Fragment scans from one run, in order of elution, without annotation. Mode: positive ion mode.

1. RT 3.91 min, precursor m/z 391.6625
{"ms2": [[102.8694,8],[176.0764,5],[229.0832,7],[239.0092,5],[256.0622,5],[261.0941,6],[271.1115,8],[277.0785,5],[279.0560,5],[304.0540,8],[312.1162,10],[316.0373,6],[317.1076,6],[323.6506,8],[326.6556,10],[327.8801,6],[334.1458,5],[339.1160,5],[368.1340,6],[369.1525,6],[373.6603,13],[376.6589,6],[378.6716,7],[382.6586,22],[383.1589,15],[383.6552,6],[384.1453,5],[391.6659,100]]}

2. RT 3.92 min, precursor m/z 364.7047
{"ms2": [[86.0961,100],[87.0989,10],[117.9795,9],[136.0743,10],[145.0531,10],[153.0234,15],[154.0800,10],[167.0843,14],[185.0928,12],[193.0972,11],[218.1072,14],[222.0738,11],[261.7968,10],[273.1425,11],[277.0364,12],[282.1438,11],[287.1408,10],[294.1602,11],[311.1736,11],[323.0690,9],[323.6762,10],[339.1677,15],[346.2490,10],[347.2260,10],[354.6676,10],[355.7017,9],[358.6700,11],[363.0955,13]]}

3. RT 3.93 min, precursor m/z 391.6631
{"ms2": [[86.0960,12],[107.0496,17],[113.1322,10],[136.0776,10],[147.1134,10],[166.0957,10],[183.0327,14],[183.0694,12],[189.9991,12],[192.0085,11],[223.0547,16],[225.0802,10],[256.0646,9],[284.1224,11],[304.0957,24],[305.2961,16],[312.1217,9],[339.2231,10],[340.6583,10],[346.6601,10],[353.1985,13],[360.1424,11],[360.6551,12],[369.1488,10],[376.6630,9],[377.1424,16],[382.6579,32],[391.6662,100]]}

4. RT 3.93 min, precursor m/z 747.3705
{"ms2": [[165.0227,7],[207.0654,14],[209.0942,7],[374.6682,11],[375.1827,11],[377.1643,7],[383.6803,100],[384.1790,43],[384.6751,16],[399.1958,9],[579.2916,8],[600.2615,8],[609.3050,15],[636.3061,10],[704.3790,10],[705.3748,10],[706.3881,12],[713.3110,8],[720.3854,14],[721.3807,10],[722.3858,42],[723.3910,23],[724.3864,7],[728.3993,15],[732.3754,47],[733.3687,35],[744.3529,7],[747.3763,77]]}

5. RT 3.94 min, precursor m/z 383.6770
{"ms2": [[130.0641,7],[131.0699,3],[161.0998,3],[170.0624,4],[183.0480,3],[206.0980,3],[219.1056,3],[249.0891,3],[268.0626,3],[299.1404,3],[304.8623,3],[313.0970,3],[313.1465,5],[316.0298,4],[346.1651,3],[346.6830,4],[361.0595,3],[362.1255,4],[365.1188,3],[368.6631,9],[369.1643,3],[369.6829,3],[370.1696,6],[374.6700,15],[375.1707,13],[375.6776,4],[376.1019,4],[383.6774,100]]}

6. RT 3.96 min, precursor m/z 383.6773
{"ms2": [[93.0678,11],[113.0823,9],[130.0637,58],[137.0288,10],[166.9647,9],[213.1090,12],[215.0319,10],[215.9997,11],[219.0150,12],[257.0881,9],[261.1876,9],[263.2907,10],[266.0363,11],[266.0641,16],[270.0933,13],[295.0645,9],[298.1274,11],[304.1364,14],[313.1427,27],[348.3639,9],[361.1821,12],[362.1541,12],[369.1699,10],[371.1111,11],[375.1781,10],[377.1929,11],[381.8943,11],[383.6740,100]]}

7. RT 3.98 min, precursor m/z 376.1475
{"ms2": [[125.1092,3],[130.0658,21],[149.0626,3],[160.0310,2],[170.0098,2],[203.1089,3],[209.0480,4],[213.1638,4],[223.0921,3],[233.0904,4],[247.0836,3],[248.0703,3],[255.1257,3],[257.0986,3],[261.1097,2],[269.1574,3],[280.0970,3],[283.1137,3],[287.0908,3],[310.1503,3],[321.1202,5],[331.0804,8],[332.0910,3],[338.2212,2],[343.0768,4],[358.1045,3],[365.1473,2],[376.1453,100]]}

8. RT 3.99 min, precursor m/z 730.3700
{"ms2": [[126.0539,12],[159.0928,6],[188.1080,8],[211.1400,8],[212.1357,7],[256.1426,6],[282.1493,7],[284.1419,7],[285.1437,10],[311.1829,11],[327.1347,7],[381.1984,10],[483.2310,7],[502.2497,11],[587.3182,7],[602.0693,7],[615.3096,10],[642.3186,7],[685.3416,19],[686.3511,10],[700.4008,9],[713.3384,100],[713.9901,7],[714.3419,48],[715.3522,7],[716.3493,7],[727.3026,8],[728.3939,56]]}

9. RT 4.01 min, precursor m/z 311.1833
{"ms2": [[105.0675,4],[109.0645,3],[112.9195,5],[129.0878,3],[139.1217,5],[148.0817,4],[177.0088,4],[195.0100,4],[203.0692,4],[214.0609,3],[229.0851,3],[251.0640,4],[253.0700,3],[257.0811,5],[259.0238,3],[259.0620,3],[266.0635,6],[269.0819,4],[275.0731,13],[277.1863,3],[280.0543,5],[281.1066,3],[285.1198,4],[291.7268,8],[294.0604,3],[298.1015,4],[300.0867,3],[311.1847,100]]}

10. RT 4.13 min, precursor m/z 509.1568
{"ms2": [[86.9350,9],[98.9728,9],[165.0923,32],[175.1436,9],[204.1876,7],[221.2014,10],[251.0716,23],[252.0641,10],[260.1043,10],[260.2042,7],[261.0981,11],[269.0769,12],[281.0798,100],[281.3099,12],[289.0523,14],[299.0861,30],[300.1026,8],[313.0809,7],[327.1393,8],[337.2383,8],[339.0930,7],[339.1480,8],[355.2591,16],[398.1772,7],[406.0944,7],[451.1157,10],[463.2289,8],[507.2173,24]]}

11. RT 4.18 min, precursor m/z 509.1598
{"ms2": [[121.1000,26],[124.1127,12],[140.0687,12],[149.9894,14],[177.1722,14],[181.1320,14],[185.1163,14],[201.0407,13],[218.0612,15],[229.1463,28],[230.0478,13],[230.1537,13],[251.0679,31],[252.0696,19],[252.1293,15],[257.0536,12],[273.2691,21],[281.0791,100],[282.0814,17],[299.0929,55],[337.0968,20],[378.1534,13],[462.1511,14],[469.0144,15],[483.9961,13],[493.2125,15],[507.0829,13],[507.2288,40]]}

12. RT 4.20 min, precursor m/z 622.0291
{"ms2": [[83.0863,7],[153.1177,9],[167.9421,6],[187.1538,7],[211.1321,6],[229.1425,9],[248.9772,8],[261.8739,6],[287.9471,11],[301.0764,7],[337.1106,13],[337.2740,10],[351.9707,6],[355.2132,6],[355.2859,10],[356.0296,6],[365.1377,9],[372.1682,7],[398.4072,8],[403.1814,8],[455.7060,7],[475.9957,9],[518.8837,6],[558.0071,8],[567.3193,7],[619.2490,6],[619.3138,7],[622.0296,100]]}

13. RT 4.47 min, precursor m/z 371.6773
{"ms2": [[139.9737,6],[191.0978,5],[201.1193,4],[211.1122,7],[213.0534,8],[225.1006,6],[229.0930,5],[230.1230,6],[241.0508,5],[252.0741,6],[253.0844,5],[255.0594,5],[286.0241,4],[292.1407,8],[319.0683,6],[327.1579,14],[327.6520,5],[328.6639,5],[331.0816,5],[336.1687,6],[340.6587,17],[349.6603,25],[350.1636,5],[359.0791,5],[360.0872,7],[363.1714,7],[363.9123,5],[371.6766,100]]}

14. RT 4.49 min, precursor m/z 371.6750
{"ms2": [[219.0847,11],[224.1331,10],[229.0482,11],[239.0692,10],[245.1177,15],[256.2885,18],[257.1243,13],[285.1167,16],[286.0768,20],[287.0525,16],[312.0402,12],[312.0871,10],[312.1786,10],[327.1581,25],[328.1537,10],[328.1729,10],[329.1594,11],[336.8476,10],[336.9181,15],[337.0540,9],[343.0850,55],[345.0776,12],[347.0235,15],[349.0514,10],[349.6627,18],[350.2076,12],[360.0934,11],[371.6730,100]]}

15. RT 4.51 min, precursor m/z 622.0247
{"ms2": [[175.0642,5],[197.1173,4],[207.0662,6],[210.1532,5],[245.9325,6],[246.9238,11],[273.1651,5],[274.0850,6],[280.1172,4],[303.0833,4],[330.2071,4],[351.1018,5],[359.2563,4],[365.0688,7],[365.1039,5],[366.1444,6],[371.7213,5],[376.9925,4],[395.1109,69],[396.1099,12],[416.9491,5],[435.1583,5],[440.1493,5],[563.2209,7],[590.8560,6],[604.3131,6],[619.2897,8],[622.0297,100]]}

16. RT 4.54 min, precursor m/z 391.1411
{"ms2": [[178.0600,8],[183.0311,7],[208.0346,7],[211.0247,21],[226.0450,22],[241.0691,100],[242.0728,21],[263.8943,9],[272.0719,8],[285.0353,7],[287.0577,9],[301.0221,8],[301.0763,7],[325.0350,7],[331.0755,12],[337.1165,9],[341.0724,9],[344.0635,14],[349.1129,7],[358.0700,7],[359.0736,70],[360.0820,17],[365.0755,9],[370.1164,7],[374.0932,11],[375.0973,9],[389.1214,65],[391.1424,55]]}

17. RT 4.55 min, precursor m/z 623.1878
{"ms2": [[90.0582,3],[119.0885,4],[133.0655,3],[133.1011,4],[182.9640,3],[191.1177,5],[229.0814,3],[281.1712,3],[287.9474,4],[293.1515,3],[325.2839,3],[327.0766,3],[331.9688,5],[354.9508,4],[365.0648,11],[369.9911,3],[380.0867,7],[393.9688,7],[395.1118,100],[396.1125,18],[413.1204,4],[477.9778,3],[505.2152,3],[507.1876,3],[539.0641,3],[539.2163,4],[539.9980,8],[571.1081,3]]}

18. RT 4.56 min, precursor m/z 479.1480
{"ms2": [[139.0525,3],[145.0468,6],[166.9972,5],[198.9713,5],[231.1295,4],[251.0224,6],[251.0687,100],[252.0751,17],[260.0536,5],[263.0962,8],[269.0782,14],[270.0719,8],[292.0742,5],[293.0939,5],[293.2775,5],[301.0744,4],[329.1450,4],[353.1824,5],[354.1452,5],[371.0350,4],[417.1138,9],[418.1447,4],[418.2910,4],[434.1710,5],[438.9922,4],[446.2143,4],[447.7005,5],[460.1005,4]]}

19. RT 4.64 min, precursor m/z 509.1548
{"ms2": [[107.0873,6],[119.0839,5],[134.1024,8],[165.0062,6],[177.0565,5],[206.8561,7],[230.0790,5],[246.9691,7],[251.0408,6],[251.0716,30],[253.1458,5],[261.0983,5],[265.9016,6],[278.1582,6],[281.0786,100],[282.0776,8],[299.0525,9],[299.0885,22],[300.0845,15],[301.0933,8],[331.1647,5],[361.1176,6],[362.1040,6],[363.2670,6],[371.1154,7],[459.0785,6],[478.1802,7],[491.1472,5]]}

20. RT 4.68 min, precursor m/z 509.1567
{"ms2": [[85.0340,13],[133.0995,10],[159.0285,11],[165.0858,12],[203.0495,14],[205.1246,10],[211.0812,11],[249.9900,12],[250.8908,11],[251.0701,57],[251.1672,13],[251.9929,12],[252.0690,14],[269.0544,14],[269.0775,30],[281.0787,100],[299.0884,31],[314.9285,11],[322.0818,15],[365.2577,18],[376.1490,12],[405.0323,14],[441.2245,11],[464.1551,12],[470.2200,10],[481.1270,10],[501.1566,11],[507.2126,12]]}

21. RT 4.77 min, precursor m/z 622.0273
{"ms2": [[119.0469,5],[151.1153,6],[159.1098,5],[171.1134,5],[207.0690,10],[212.9171,11],[229.0836,5],[237.1511,5],[253.9425,5],[294.0808,6],[301.1648,5],[301.2129,5],[351.9577,5],[357.2329,5],[362.9974,5],[365.0445,5],[365.1355,5],[398.1138,5],[447.2440,8],[455.9815,7],[467.7406,5],[477.9863,8],[507.7451,4],[534.1166,4],[540.0013,13],[545.1198,5],[558.0004,7],[622.0292,100]]}

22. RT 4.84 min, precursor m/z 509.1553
{"ms2": [[140.0687,10],[158.9944,6],[193.7742,7],[229.0644,5],[230.0764,6],[241.1523,7],[251.0693,29],[252.0658,10],[259.1005,7],[261.2111,5],[262.1400,7],[281.0805,100],[281.1671,5],[282.0788,18],[299.0923,18],[299.1378,5],[313.0781,6],[327.1272,6],[348.9417,6],[352.1292,7],[372.0942,6],[407.2921,6],[417.2622,7],[458.0970,8],[462.2259,8],[491.6507,7],[506.3396,9],[507.2283,7]]}

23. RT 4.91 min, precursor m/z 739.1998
{"ms2": [[345.1057,2],[365.0665,9],[365.1014,36],[366.1019,6],[367.0789,15],[368.0842,3],[380.0869,4],[395.1128,100],[396.1171,23],[397.1235,21],[413.1281,2],[415.1314,2],[437.0742,2]]}

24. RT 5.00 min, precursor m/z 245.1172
{"ms2": [[95.0177,9],[104.0576,10],[106.0412,10],[128.0597,11],[129.0721,13],[131.0437,16],[133.9815,12],[159.0449,14],[174.0645,8],[187.0761,8],[189.0543,100],[198.9875,11],[209.0564,6],[209.1538,14],[210.9325,12],[219.0795,16],[222.0820,14],[226.1778,8],[226.2263,9],[229.0577,9],[229.0849,30],[236.0134,15],[242.0853,9],[245.1198,92]]}

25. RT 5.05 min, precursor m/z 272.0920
{"ms2": [[105.0312,10],[115.0534,7],[125.0975,11],[135.0042,8],[135.0883,13],[135.9495,8],[136.0822,19],[139.0207,8],[159.0485,13],[167.1502,9],[172.0801,9],[186.0537,15],[199.0556,11],[201.0853,8],[212.9041,9],[214.0494,8],[218.9390,5],[228.0508,6],[229.0831,14],[230.8869,11],[254.2436,11],[257.0653,28],[258.0721,7],[272.0946,100]]}

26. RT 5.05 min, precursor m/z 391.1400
{"ms2": [[85.0649,8],[90.9754,7],[134.1057,8],[151.0738,40],[152.0787,7],[166.0639,8],[179.0013,8],[181.0481,7],[185.0393,8],[195.0731,9],[209.0427,8],[213.0564,7],[223.0617,12],[234.9675,11],[245.1186,9],[253.0716,100],[254.0749,23],[274.0807,7],[317.1087,7],[330.9088,9],[331.1107,7],[349.0004,9],[349.1433,10],[350.1358,8],[359.0784,12],[366.8435,9],[389.1048,14],[391.1424,59]]}

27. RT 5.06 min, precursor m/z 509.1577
{"ms2": [[113.0201,5],[161.1404,6],[165.0533,4],[183.1404,5],[196.0734,6],[198.9572,5],[207.9713,5],[251.0652,36],[252.0768,17],[265.1247,4],[269.0658,9],[269.1313,4],[280.0987,4],[280.1257,5],[281.0293,7],[281.0789,100],[281.2857,7],[282.0763,4],[299.0871,29],[351.0648,4],[360.1136,4],[420.9326,4],[439.0408,6],[455.1342,5],[475.8187,4],[483.9963,5],[497.1211,8],[507.5143,6]]}

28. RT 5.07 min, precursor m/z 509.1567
{"ms2": [[177.0098,10],[219.0627,6],[241.0664,6],[251.0638,40],[256.1672,5],[267.0941,12],[269.0825,16],[281.0790,100],[281.1772,6],[282.0909,16],[283.0917,15],[289.1407,8],[290.8921,7],[298.9466,11],[299.0851,32],[302.1166,7],[310.1517,5],[322.1020,11],[337.1062,8],[357.0568,5],[367.1325,10],[374.8744,8],[394.8085,6],[410.1247,12],[411.2360,6],[414.8958,6],[432.6573,12],[480.9612,6]]}

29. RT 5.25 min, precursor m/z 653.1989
{"ms2": [[395.0728,23],[396.0733,4],[410.0986,6],[425.0453,2],[425.1215,100],[426.1256,22],[427.1295,6],[536.1472,2],[536.6530,4]]}

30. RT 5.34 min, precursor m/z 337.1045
{"ms2": [[129.1276,3],[171.1399,2],[176.0975,2],[189.0427,3],[197.0486,3],[199.0771,3],[203.1811,2],[209.0917,3],[235.0795,4],[248.2350,2],[261.0419,2],[264.0714,3],[280.1397,3],[282.0815,2],[288.9845,2],[300.2108,3],[302.9293,3],[307.0837,2],[315.9597,2],[325.0632,2],[333.0259,5],[337.1049,100]]}

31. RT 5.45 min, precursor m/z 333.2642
{"ms2": [[84.9527,3],[89.0576,3],[97.1024,3],[105.0359,4],[139.1109,3],[149.0585,100],[149.1359,6],[150.0604,6],[167.1122,4],[170.0573,3],[181.1547,4],[187.0336,3],[201.1477,12],[243.0912,4],[269.0370,3],[270.9489,3],[278.1339,4],[279.2267,4],[280.2371,4],[287.1148,3],[289.0678,4],[297.0992,3],[297.2533,5],[299.0686,4],[308.1066,4],[309.0632,6],[310.1452,4],[331.0495,3]]}

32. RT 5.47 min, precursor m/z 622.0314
{"ms2": [[216.0291,5],[229.0882,7],[232.9268,5],[247.9334,6],[266.9326,5],[269.9337,5],[274.0408,5],[281.0740,5],[282.0833,6],[289.9560,5],[290.9261,9],[304.8776,6],[331.1127,6],[336.1109,5],[341.0324,5],[362.9337,5],[391.3249,5],[401.3031,7],[413.9748,8],[444.1925,5],[477.9750,5],[493.0850,7],[540.0049,13],[558.0251,5],[580.0283,7],[587.7399,6],[601.0228,6],[622.0236,100]]}

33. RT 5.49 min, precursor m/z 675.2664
{"ms2": [[185.1326,13],[243.1655,13],[248.0659,14],[265.0520,14],[266.0988,12],[317.8906,12],[349.1459,12],[452.1302,13],[455.1388,13],[468.1774,19],[469.1857,17],[497.1775,19],[517.7100,13],[524.1663,22],[556.1965,16],[557.2065,14],[558.2117,20],[576.2075,12],[587.2191,17],[597.2006,28],[615.2357,15],[629.2199,75],[630.2200,35],[631.2275,23],[633.2430,20],[648.2598,20],[672.2508,22],[675.2703,100]]}

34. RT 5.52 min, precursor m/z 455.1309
{"ms2": [[95.0469,5],[175.0394,3],[187.0396,6],[190.0577,4],[201.0983,5],[229.0377,4],[229.0892,36],[303.0056,5],[305.2557,5],[321.0611,6],[349.0594,5],[352.9822,4],[353.1709,4],[363.0898,4],[367.0841,4],[369.8672,4],[388.0059,4],[405.4920,6],[411.1043,5],[419.0960,5],[425.0842,13],[426.0953,5],[428.9794,7],[436.9824,4],[440.1175,4],[441.1036,7],[443.0913,4],[455.1353,100]]}

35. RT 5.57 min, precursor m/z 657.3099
{"ms2": [[102.0702,1],[111.0430,2],[125.9409,1],[135.1160,1],[149.1365,1],[163.1466,1],[187.0995,3],[211.1238,1],[223.1522,1],[227.0864,2],[228.1308,1],[245.1385,3],[267.1216,3],[268.1244,2],[337.1057,4],[338.0959,1],[339.1249,1],[373.1845,1],[413.1756,11],[414.1858,4],[418.1099,1],[431.2345,1],[433.2391,1],[453.2087,4],[454.2115,2],[552.8292,1],[562.8846,1],[657.3089,100]]}

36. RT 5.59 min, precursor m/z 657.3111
{"ms2": [[187.0965,2],[227.0934,8],[245.1386,8],[267.1284,3],[296.2643,1],[337.1016,10],[338.1102,5],[339.1088,2],[339.9321,2],[339.9840,22],[340.9820,2],[358.1330,2],[379.1037,2],[390.1676,1],[391.2798,1],[413.1060,1],[413.1809,14],[414.1815,3],[415.1544,1],[446.9289,2],[453.2093,7],[454.2039,2],[469.0283,2],[495.2933,1],[613.1352,2],[643.1280,2],[654.3579,2],[657.3098,100]]}

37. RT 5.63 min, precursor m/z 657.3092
{"ms2": [[81.0698,2],[160.0371,2],[169.0481,2],[179.0393,2],[188.0953,3],[214.0479,5],[227.0869,6],[245.1385,6],[269.1288,2],[337.1036,19],[338.1069,6],[339.1137,2],[339.2251,2],[339.9831,64],[340.9864,11],[341.9777,11],[342.9845,2],[359.1091,4],[413.1772,17],[414.1873,2],[451.0990,2],[453.1552,2],[453.2075,12],[454.2032,2],[527.0427,2],[613.0436,2],[619.3160,2],[657.3087,100]]}

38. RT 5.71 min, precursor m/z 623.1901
{"ms2": [[106.1299,5],[177.0445,4],[247.9334,5],[289.9065,4],[296.1737,7],[309.9299,4],[331.9654,4],[351.9538,4],[356.2829,5],[365.0630,20],[366.0717,4],[374.8794,5],[380.0573,4],[385.0472,4],[395.0459,5],[395.1113,100],[396.1068,30],[413.9352,4],[416.9256,5],[436.1565,6],[456.9710,5],[472.8934,4],[532.0344,6],[535.0442,5],[558.0027,6],[574.2993,4],[593.8782,5],[602.0268,4]]}

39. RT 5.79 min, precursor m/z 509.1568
{"ms2": [[134.0541,8],[182.0490,9],[197.0121,6],[217.1006,9],[221.0908,9],[245.2285,8],[248.9370,6],[249.1841,7],[251.0651,45],[262.9330,6],[266.0604,10],[277.1705,7],[280.1181,11],[281.0809,100],[282.0805,16],[292.0949,7],[299.0059,7],[299.0855,33],[317.0837,9],[344.8204,8],[347.0766,8],[372.8852,8],[409.0804,6],[438.8594,10],[441.8896,7],[448.6723,9],[469.8357,11],[506.2959,8]]}

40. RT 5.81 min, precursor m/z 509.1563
{"ms2": [[81.0621,11],[111.0808,7],[231.1373,12],[231.9289,6],[238.8726,7],[242.9900,7],[248.2032,8],[251.0704,52],[252.0752,9],[261.1031,7],[269.0782,17],[270.0813,10],[275.0629,11],[281.0739,100],[282.0814,33],[284.0811,7],[292.1063,6],[299.0896,39],[300.0955,8],[303.0564,7],[319.1695,8],[337.1170,10],[396.8962,10],[399.0101,6],[407.0763,9],[409.1380,8],[460.1667,6],[466.9051,8]]}

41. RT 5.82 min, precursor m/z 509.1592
{"ms2": [[116.9955,9],[121.0984,8],[187.0397,11],[249.1077,23],[251.0673,58],[252.1983,8],[253.1151,12],[278.0090,8],[281.0792,100],[282.0826,9],[287.8901,11],[299.0846,34],[300.0811,8],[306.8913,12],[314.8529,9],[318.1255,8],[322.1071,8],[333.0800,12],[334.1345,9],[337.1045,15],[341.0746,9],[371.3205,9],[389.0028,8],[402.8588,8],[428.0835,8],[479.0566,8],[479.8603,11],[507.1355,8]]}

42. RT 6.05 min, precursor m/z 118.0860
{"ms2": [[103.0519,13],[118.0848,100]]}

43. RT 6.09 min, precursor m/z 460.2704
{"ms2": [[85.0278,4],[107.0835,2],[119.0850,100],[120.0882,6],[127.0429,3],[129.0556,3],[135.0804,35],[136.0829,5],[140.0586,3],[153.0985,4],[158.0730,3],[170.9957,3],[188.0513,3],[201.0894,3],[229.0848,13],[244.9087,3],[279.1206,3],[281.1395,10],[335.2758,3],[346.1750,3],[379.0076,2],[415.1412,5],[415.2099,72],[416.2166,22],[433.1852,3],[440.1562,3],[443.2509,3],[460.2713,51]]}

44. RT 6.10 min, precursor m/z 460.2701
{"ms2": [[87.0437,2],[107.0859,3],[111.0409,6],[117.0710,3],[119.0857,100],[120.0883,11],[129.0565,4],[133.0580,3],[135.0799,46],[147.0624,3],[148.0675,3],[175.0405,3],[229.0845,3],[245.0524,2],[281.1055,3],[281.1387,11],[415.2075,62],[416.2122,14],[449.1841,2],[460.2737,30]]}

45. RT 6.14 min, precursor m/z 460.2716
{"ms2": [[119.0862,100],[130.0524,10],[135.0819,32],[167.0413,8],[175.0398,12],[177.0583,9],[187.0757,10],[198.0844,16],[202.8776,10],[218.9288,10],[229.0853,52],[230.0887,9],[243.0369,10],[244.9260,10],[251.0655,10],[266.9555,8],[281.1415,27],[308.0738,9],[327.0391,9],[338.2112,10],[345.0688,13],[391.8730,10],[394.9074,10],[415.2095,62],[417.0932,9],[429.8251,14],[441.2567,8],[443.2901,9]]}

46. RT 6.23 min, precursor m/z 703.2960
{"ms2": [[365.1070,4],[366.1090,4],[375.2157,3],[483.1638,4],[485.1924,3],[497.1848,10],[498.1803,6],[499.1609,3],[516.1889,3],[525.2137,3],[537.3105,9],[538.3071,7],[556.1904,4],[557.2071,3],[558.2162,2],[631.2327,4],[633.2490,3],[657.2598,9],[658.2620,11],[659.2648,10],[674.2507,4],[685.2839,5],[699.2531,2],[699.2905,4],[699.3596,27],[700.3616,80],[701.3585,20],[703.2975,100]]}

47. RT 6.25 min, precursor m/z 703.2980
{"ms2": [[317.1735,2],[347.0939,4],[365.1114,3],[469.1495,2],[483.1712,5],[497.1822,8],[498.1879,9],[499.1955,5],[515.1937,3],[537.3032,7],[538.3025,6],[539.3060,3],[543.1830,2],[556.1957,6],[558.2006,4],[575.2227,2],[601.2349,2],[629.2258,6],[630.2213,3],[657.2576,11],[658.2663,14],[659.2651,13],[685.2750,3],[686.2943,3],[699.3575,36],[700.3632,100],[701.3607,21],[703.2970,89]]}

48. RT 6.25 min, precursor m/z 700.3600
{"ms2": [[317.1686,2],[353.2692,3],[355.2790,2],[358.1703,5],[358.6681,10],[421.1331,3],[469.1593,2],[483.1789,2],[496.1703,3],[497.1884,5],[498.1894,2],[499.1889,2],[537.3024,34],[538.3039,7],[539.3098,4],[556.1949,3],[557.2047,3],[625.2407,2],[629.2216,2],[630.2389,2],[657.2634,7],[658.2614,9],[659.2642,5],[685.2871,3],[696.8517,9],[697.3523,5],[697.8549,2],[700.3607,100]]}

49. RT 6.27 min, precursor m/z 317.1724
{"ms2": [[105.0361,4],[112.0463,2],[137.0923,2],[141.0468,2],[149.0613,21],[150.0762,3],[185.0737,2],[190.7717,3],[257.0670,2],[257.1494,2],[259.0922,2],[259.9656,2],[262.0121,3],[300.9626,1],[310.0757,2],[317.1724,100]]}

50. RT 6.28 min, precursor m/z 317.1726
{"ms2": [[83.0279,1],[105.0349,1],[127.1059,1],[149.0612,27],[150.0645,2],[155.8052,1],[179.0817,1],[224.9410,2],[231.1103,2],[250.9377,1],[259.1023,1],[260.0957,1],[273.1843,1],[274.0536,1],[278.1733,1],[288.9343,2],[291.9600,1],[292.9596,1],[297.2452,1],[299.2542,2],[301.1111,2],[301.2982,1],[302.8278,1],[315.0761,1],[317.1721,100]]}

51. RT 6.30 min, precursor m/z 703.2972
{"ms2": [[158.9212,3],[163.0642,4],[345.0054,4],[442.0945,4],[445.2342,3],[483.1784,4],[497.1973,5],[498.2011,6],[515.1996,6],[518.2887,5],[540.9944,4],[556.1987,8],[569.2057,3],[612.2170,4],[615.1604,4],[630.2000,3],[633.2460,3],[648.1310,4],[657.2716,7],[658.2624,13],[659.2811,3],[660.2753,4],[685.2733,5],[686.2910,4],[699.3483,4],[700.3489,9],[701.3774,8],[703.3017,100]]}

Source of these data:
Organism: Citrus sinensis
Mass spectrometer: maXis 4G
Preparation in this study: Ethanol extraction of leaf, budwood and root tissue; LC-MS/MS on a Bruker maXis 4G qTOF; ethanol blanks run on plates.
Genotype: rootstock Swingle
Material: Leaf
Extract: ethanol
Strain: Valencia scion
Health: Sick
Disease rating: 4
Setting: orchard grove
Project: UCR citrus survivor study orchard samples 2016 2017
